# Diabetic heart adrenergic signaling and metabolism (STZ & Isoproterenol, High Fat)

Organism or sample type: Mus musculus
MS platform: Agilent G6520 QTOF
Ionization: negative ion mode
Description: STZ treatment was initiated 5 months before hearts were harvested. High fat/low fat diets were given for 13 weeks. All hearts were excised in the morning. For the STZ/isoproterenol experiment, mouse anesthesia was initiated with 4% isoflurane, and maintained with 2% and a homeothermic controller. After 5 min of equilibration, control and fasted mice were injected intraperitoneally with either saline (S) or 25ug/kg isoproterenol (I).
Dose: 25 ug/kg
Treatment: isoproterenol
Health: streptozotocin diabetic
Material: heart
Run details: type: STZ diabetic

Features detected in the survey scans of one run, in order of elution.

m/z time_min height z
590.284 2.02 8.4e2 -
289.125 2.03 2.2e3 -
295.240 2.03 1.5e3 -
539.324 2.03 1.5e3 -
693.944 2.03 9.6e2 -
278.209 2.03 8.8e2 -
537.247 2.03 8.7e2 -
401.253 2.05 4.4e3 -
269.227 2.05 1.7e3 -
403.282 2.05 1.6e3 -
997.981 2.05 1.5e3 -
786.557 2.05 1.3e3 -
239.223 2.05 1.3e3 -
313.238 2.05 1.3e3 -
297.223 2.05 1.2e3 -
411.234 2.05 1.1e3 -
508.314 2.05 1.1e3 -
844.558 2.05 1.1e3 -
514.206 2.05 1.0e3 -
136.033 2.05 9.9e2 -
870.569 2.05 9.8e2 -
277.201 2.07 3.7e3 -
307.247 2.07 2.8e3 -
332.252 2.07 2.4e3 1
144.036 2.07 2.3e3 -
306.236 2.07 1.8e3 -
343.209 2.07 1.5e3 -
326.291 2.07 1.5e3 -
793.277 2.07 1.3e3 -
287.216 2.07 1.2e3 -
405.280 2.07 1.2e3 -
565.187 2.07 1.2e3 -
228.191 2.07 1.0e3 -
821.574 2.07 1.0e3 -
501.275 2.07 9.1e2 -
874.573 2.07 9.1e2 -
192.056 2.07 8.8e2 -
384.238 2.07 8.7e2 -
145.039 2.07 8.6e2 -
385.154 2.07 8.5e2 -
